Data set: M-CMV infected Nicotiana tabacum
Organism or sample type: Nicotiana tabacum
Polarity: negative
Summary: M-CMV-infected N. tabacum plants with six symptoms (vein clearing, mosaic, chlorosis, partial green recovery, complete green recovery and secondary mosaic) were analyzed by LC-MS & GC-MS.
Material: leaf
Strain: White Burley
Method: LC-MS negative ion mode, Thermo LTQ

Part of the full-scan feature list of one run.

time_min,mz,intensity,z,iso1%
0.55,190.9,2.9e5,1,6
0.56,173.0,2.6e4,-,-
0.58,288.9,1.3e4,-,-
0.58,95.1,5.9e3,-,-
0.59,132.9,2.2e6,1,4
0.59,194.9,1.9e5,1,3
0.59,275.0,1.1e5,1,8
0.59,117.1,5.4e4,1,8
0.59,230.9,4.9e4,-,-
0.59,115.1,3.8e4,-,-
0.59,103.0,3.6e4,-,-
0.59,274.0,2.9e4,-,-
0.59,266.9,2.4e4,-,-
0.59,207.0,6.7e3,-,-
0.60,145.0,4.9e4,-,-
0.60,259.1,6.5e3,-,-
0.61,307.0,1.1e4,-,-
0.61,333.2,8.7e3,-,-
0.61,351.1,8.3e3,-,-
0.61,191.0,2.8e5,1,7
0.61,146.0,2.4e5,1,9
0.61,132.0,1.5e5,-,-
0.61,209.0,7.0e4,-,-
0.61,277.0,2.3e4,-,-
0.61,244.0,1.0e4,-,-
0.61,409.0,5.9e3,-,-
0.61,309.0,4.6e3,-,-
0.62,97.0,4.0e5,1,2
0.62,135.0,1.5e5,-,-
0.62,98.9,1.3e5,1,2
0.62,81.0,7.7e4,1,4
0.62,83.1,2.4e4,-,-
0.62,105.0,1.4e4,-,-
0.62,129.1,8.0e3,-,-
0.62,204.0,7.4e3,-,-
0.62,249.0,7.0e3,-,-
0.62,175.0,6.9e3,-,-
0.62,301.0,5.5e3,-,-
0.62,201.1,5.5e3,-,-
0.62,303.0,5.2e3,-,-
0.62,315.0,5.0e3,-,-
0.62,346.0,5.0e3,-,-
0.62,269.0,4.8e3,-,-
0.62,290.9,4.5e3,-,-
0.63,110.9,9.6e3,-,-
0.63,198.9,8.6e3,-,-
0.63,197.9,8.0e3,-,-
0.63,338.8,7.5e3,-,-
0.63,254.0,7.1e3,-,-
0.63,392.8,6.1e3,-,-
0.63,384.9,5.9e3,-,-
0.63,496.0,5.7e3,-,-
0.63,344.0,5.7e3,-,-
0.63,359.0,5.7e3,-,-
0.63,302.1,5.6e3,-,-
0.63,113.0,5.6e3,-,-
0.63,355.1,5.5e3,-,-
0.63,504.9,5.2e3,-,-
0.63,318.7,5.2e3,-,-
0.63,153.0,5.0e3,-,-
0.63,327.0,5.0e3,-,-
0.63,560.8,4.9e3,-,-
0.63,313.0,4.9e3,-,-
0.63,373.9,4.8e3,-,-
0.63,317.0,4.7e3,-,-
0.63,172.0,4.7e3,-,-
0.63,347.0,4.7e3,-,-
0.63,458.0,4.6e3,-,-
0.63,220.0,4.6e3,-,-
0.63,424.0,4.5e3,-,-
0.63,518.8,4.5e3,-,-
0.63,356.1,4.5e3,-,-
0.63,210.0,8.5e4,1,14
0.63,135.9,4.1e4,1,17
0.63,137.9,2.0e4,1,18
0.63,181.1,9.8e3,-,-
0.63,183.0,9.2e3,-,-
0.63,540.8,4.9e3,-,-
0.64,125.0,1.5e5,1,3
0.64,226.0,2.8e4,-,-
0.64,236.0,1.2e4,-,-
0.64,236.9,1.1e4,-,-
0.64,238.9,7.7e3,-,-
0.64,336.8,6.7e3,-,-
0.64,237.9,4.7e3,-,-
0.65,131.0,5.3e4,-,-
0.65,463.8,7.0e3,-,-
0.65,337.9,6.6e3,-,-
0.65,437.7,6.0e3,-,-
0.65,438.9,5.6e3,-,-
0.65,668.6,5.4e3,-,-
0.65,400.0,4.6e3,-,-
0.66,162.9,3.8e5,1,4
0.66,162.0,1.3e5,-,-
0.66,263.8,8.3e4,1,11
0.66,262.9,4.9e4,-,-
0.66,364.8,3.3e4,-,-
0.66,261.9,2.8e4,-,-
0.66,363.8,2.5e4,-,-
0.66,465.8,2.3e4,1,24
0.66,464.8,2.1e4,-,-
0.66,108.0,2.0e4,-,-
0.66,362.8,1.9e4,-,-
0.66,566.7,1.8e4,1,37
0.66,565.9,1.4e4,-,-
0.66,869.6,8.1e3,1,38
0.66,400.8,7.9e3,-,-
0.66,568.7,7.9e3,-,-
0.66,361.7,7.5e3,-,-
0.66,501.7,7.2e3,-,-
0.66,502.8,7.1e3,-,-
0.66,770.6,6.9e3,1,45
0.66,130.1,6.6e3,-,-
0.66,767.4,6.5e3,-,-
0.66,360.7,6.2e3,-,-
0.66,704.7,6.1e3,1,54
0.66,669.6,6.1e3,-,-
0.66,805.7,4.7e3,1,79
0.66,871.6,4.5e3,1,48
0.66,124.0,2.7e5,-,-
0.66,246.0,6.4e3,-,-
0.66,126.0,5.1e3,-,-
0.67,249.1,1.9e5,1,9
0.67,145.1,2.4e4,-,-
0.67,287.0,1.2e4,-,-
0.67,244.9,6.7e3,-,-
0.67,386.9,5.9e3,-,-
0.68,186.1,4.0e5,1,9
0.68,97.0,1.1e5,-,-
0.68,191.1,1.1e5,1,9
0.68,232.1,1.0e5,1,16
0.68,222.1,8.8e4,-,-
0.68,373.1,7.7e4,1,28
0.68,224.1,4.1e4,-,-
0.68,98.9,3.8e4,-,-
0.68,248.2,2.7e4,-,-
0.68,231.1,2.7e4,-,-
0.68,167.1,2.4e4,-,-
0.68,411.0,2.2e4,1,27
0.68,118.1,1.9e4,-,-
0.68,285.9,1.8e4,-,-
0.68,221.2,1.6e4,-,-
0.68,332.1,1.4e4,-,-
0.68,381.3,1.4e4,-,-
0.68,410.1,1.3e4,-,-
0.68,105.1,1.3e4,-,-
0.68,83.0,1.2e4,-,-
0.68,268.0,1.2e4,-,-
0.68,305.2,1.0e4,1,25
0.68,380.2,9.5e3,-,-
0.68,349.0,9.0e3,1,29
0.68,270.1,9.0e3,-,-
0.68,168.2,8.7e3,-,-
0.68,166.1,8.7e3,-,-
0.68,129.1,7.7e3,-,-
0.68,285.0,7.1e3,-,-
0.68,104.1,7.1e3,-,-
0.68,395.1,5.5e3,-,-
0.68,636.1,5.5e3,-,-
0.68,409.0,5.5e3,-,-
0.68,247.0,5.4e3,-,-
0.68,370.0,5.2e3,-,-
0.68,269.0,5.2e3,-,-
0.68,447.0,5.1e3,-,-
0.68,318.0,5.0e3,-,-
0.68,378.0,4.6e3,-,-
0.68,449.1,4.5e3,1,47
0.68,107.1,4.5e3,-,-
0.69,179.1,1.6e5,1,7
0.69,133.0,2.8e4,1,15
0.69,366.0,2.4e4,-,-
0.69,225.0,2.3e4,-,-
0.69,215.1,1.8e4,1,21
0.69,149.1,1.3e4,1,19
0.69,367.1,1.0e4,-,-
0.69,341.1,9.2e3,-,-
0.69,216.9,8.6e3,-,-
0.69,119.0,8.5e3,-,-
0.69,404.1,8.3e3,-,-
0.69,117.1,7.7e3,-,-
0.69,432.9,6.6e3,1,36
0.69,151.2,6.8e3,-,-
0.70,242.0,4.3e4,1,9
0.70,87.0,1.7e4,-,-
0.70,279.0,9.2e3,1,29
0.70,121.1,6.7e3,-,-
0.70,192.9,6.5e3,-,-
0.70,228.1,4.6e3,-,-
0.71,337.1,4.5e3,-,-
0.72,368.1,4.5e3,-,-
0.72,364.1,8.5e3,-,-
0.72,103.1,6.5e3,-,-
0.73,260.8,2.0e4,-,-
0.73,137.0,7.9e3,-,-
0.73,298.8,7.2e3,-,-
0.73,355.1,6.3e3,-,-
0.74,160.9,9.4e4,-,-
0.74,114.1,9.1e3,-,-
0.74,354.1,6.0e3,-,-
0.75,453.2,1.3e4,1,18
0.75,260.2,8.4e3,-,-
0.75,259.0,7.4e3,-,-
0.75,283.2,6.6e3,-,-
0.76,415.2,3.5e4,1,23
0.76,461.1,5.4e3,1,37
0.76,200.9,4.9e3,-,-
0.77,222.9,2.7e4,-,-
0.77,253.1,2.3e4,-,-
0.78,222.7,2.7e4,-,-
0.78,158.1,1.1e4,-,-
0.78,284.1,4.9e3,-,-
0.79,278.7,5.1e3,1,24
0.80,188.1,6.4e3,-,-
0.81,173.1,5.6e3,-,-
0.82,404.1,1.7e4,1,16
0.82,387.1,8.1e3,1,23
0.82,422.9,5.6e3,-,-
0.83,341.1,6.6e4,1,13
0.83,363.1,4.5e3,-,-
0.86,116.1,9.6e3,-,-
0.89,174.2,5.9e3,-,-
0.90,260.1,6.0e3,-,-
0.95,329.1,6.0e3,1,15
1.02,222.2,5.2e3,-,-
1.07,151.0,3.6e5,1,6
1.07,209.0,9.1e3,1,19
1.07,268.7,8.8e3,-,-
1.07,196.9,8.1e3,1,12
1.07,312.6,7.2e3,1,9
1.07,343.0,5.3e3,1,23
1.08,405.2,4.6e3,1,15
1.12,279.0,5.7e3,1,13
1.15,137.0,6.6e3,-,-
1.17,405.1,1.2e4,1,15
1.18,218.0,1.8e5,1,10
1.18,246.9,3.9e4,1,11
1.18,160.9,1.8e4,-,-
1.18,309.2,1.3e4,1,27
1.18,123.2,1.1e4,-,-
1.18,203.1,9.9e3,1,9
1.18,180.0,5.9e3,-,-
1.21,168.0,2.7e4,1,12
1.23,187.1,1.1e4,1,14
1.26,242.0,5.9e3,1,21
1.28,244.0,1.9e4,1,10
1.28,297.1,6.7e3,1,13
1.34,130.0,1.3e4,-,-
1.34,500.1,1.1e4,1,26
1.34,361.1,5.0e3,1,18
1.34,329.0,4.5e3,1,30
1.37,243.0,1.6e5,1,11
1.37,289.0,1.5e4,1,20
1.37,111.0,1.3e4,-,-
1.38,306.0,4.6e4,1,14
1.38,279.0,2.8e4,1,12
1.38,281.1,9.7e3,1,15
1.38,133.0,5.2e5,1,6
1.38,377.0,1.3e4,1,16
1.39,191.0,5.3e3,-,-
1.40,130.2,2.4e4,1,14
1.40,344.0,6.0e3,1,22
1.42,341.1,7.2e3,1,20
1.42,281.1,5.6e3,-,-
1.43,218.1,6.0e4,1,11
1.43,236.9,1.3e4,1,10
1.46,243.0,6.3e4,1,11
1.46,346.1,1.4e4,1,15
1.47,166.1,6.2e3,-,-
1.47,215.9,5.8e3,-,-
1.51,192.8,4.9e3,-,-
1.57,419.2,5.1e3,1,19
1.58,385.1,2.8e4,1,21
1.58,138.0,8.2e3,-,-
1.58,430.8,5.5e3,1,17
1.58,282.1,3.9e4,1,22
1.59,207.0,6.2e3,1,14
1.60,134.0,2.0e5,1,8
1.60,197.0,6.2e4,1,8
1.60,180.0,8.8e3,1,20
1.60,170.0,5.8e3,-,-
1.61,293.1,1.1e4,1,12
1.62,260.9,1.1e4,1,13
1.62,232.1,5.7e3,1,21
1.66,446.2,7.6e3,1,26
1.67,293.0,1.3e4,1,14
1.67,357.1,4.8e3,1,24
1.68,309.1,6.4e3,-,-
1.72,330.1,1.5e4,1,17
1.72,136.0,5.7e3,-,-
1.73,328.1,6.8e3,1,28
1.75,187.0,7.4e3,1,11
1.76,372.1,8.5e3,1,19
1.78,263.0,5.1e3,1,17
1.80,251.0,1.5e4,1,10
1.80,307.1,1.1e4,1,16
1.87,354.8,1.1e4,1,21
1.88,355.0,1.3e4,1,18
1.91,342.0,6.8e3,1,25
1.91,218.0,5.1e3,-,-
1.92,172.1,1.6e5,1,10
1.92,91.0,1.0e5,1,10
1.92,171.1,9.0e4,-,-
1.92,170.1,5.7e4,-,-
1.92,146.0,7.7e3,-,-
1.93,169.0,2.0e4,-,-
1.94,337.1,2.0e4,1,20
1.95,164.0,5.4e4,-,-
2.02,186.1,1.2e4,-,-
2.15,367.1,5.8e3,1,23
2.17,208.1,1.1e6,1,13
2.17,417.2,1.9e5,1,27
2.17,207.1,8.9e4,-,-
2.17,253.9,4.2e4,-,-
2.17,664.4,1.5e4,1,35
2.17,415.5,1.4e4,-,-
2.17,253.3,1.3e4,-,-
2.17,439.3,1.2e4,1,26
2.17,625.9,1.0e4,1,18
2.17,648.4,7.9e3,1,59
2.17,455.3,6.4e3,1,37
2.17,663.5,4.8e3,-,-
2.18,417.0,8.5e4,-,-
2.19,203.1,1.4e4,1,12
2.27,307.2,7.7e3,1,17
2.27,351.1,6.5e3,1,15
2.29,368.0,2.1e4,1,21
2.30,337.2,4.7e3,1,23
2.32,215.2,6.0e3,1,16
2.34,307.2,7.8e3,1,14
2.34,279.1,5.2e3,1,15
2.37,526.0,1.8e4,1,28
2.40,367.9,3.8e4,1,18
2.40,350.2,1.7e4,1,19
2.40,414.0,5.1e3,1,32
2.41,299.1,1.1e4,1,16
2.43,337.1,1.3e4,1,21
2.46,195.0,6.1e3,1,10
2.46,421.1,1.0e4,1,21
2.46,298.0,5.6e3,-,-
2.50,351.2,3.5e4,1,17
2.50,349.1,9.1e3,1,30
2.57,126.1,1.9e4,-,-
2.57,467.2,1.3e4,1,22
2.61,405.1,6.4e3,1,17
2.65,146.0,6.3e3,-,-
2.68,319.1,2.8e4,1,19
2.72,261.1,5.9e3,1,16
2.74,319.0,1.8e4,1,18
2.78,144.9,1.1e4,-,-
2.79,472.3,6.9e3,1,25
2.79,83.1,6.8e3,-,-
2.81,697.1,4.5e3,1,41
2.92,686.3,8.2e4,1,34
2.93,198.1,1.7e6,1,12
2.93,200.0,5.2e5,1,10
2.93,397.0,2.1e5,1,26
2.93,401.0,4.2e4,1,18
2.93,396.3,3.7e4,-,-
2.93,600.1,2.0e4,1,31
2.93,636.2,1.2e4,1,37
2.93,620.2,7.1e3,1,51
2.93,602.1,6.7e3,1,38
2.93,618.2,6.2e3,1,42
2.93,437.2,5.8e3,-,-
2.94,399.0,1.3e5,1,23
2.94,243.8,2.9e4,1,16
2.94,419.2,1.4e4,1,25
2.94,234.0,1.2e4,1,14
2.94,634.2,1.1e4,1,48
2.94,821.0,1.1e4,1,44
2.94,245.9,1.0e4,1,22
2.94,819.0,9.8e3,1,41
2.94,282.0,9.4e3,-,-
2.94,421.2,8.6e3,1,26
2.94,236.1,8.1e3,-,-
2.94,823.1,6.6e3,1,40
2.94,638.2,5.0e3,1,42
2.94,261.1,4.8e3,1,17
2.94,857.1,4.5e3,1,37
2.95,468.0,1.6e4,1,30
2.95,269.2,8.4e3,1,23
2.95,469.9,6.6e3,-,-
2.96,702.3,4.4e4,1,36
2.99,681.0,1.9e4,1,30
2.99,855.3,9.5e3,1,43
3.01,331.1,6.7e3,1,21
3.01,146.0,5.4e3,-,-
3.03,716.2,6.1e3,1,43
3.04,188.9,2.2e4,1,12
3.04,255.1,2.1e4,1,15
3.04,191.0,1.4e4,1,12
3.09,686.3,4.5e4,1,31
3.09,716.3,9.3e3,1,38
3.09,385.2,9.2e3,1,24
3.10,702.3,1.6e4,1,39
3.13,387.2,1.0e4,1,26
3.14,430.9,6.1e3,1,18
3.14,869.3,5.9e3,1,50
3.14,225.1,4.7e3,1,12
3.15,206.9,6.4e3,-,-
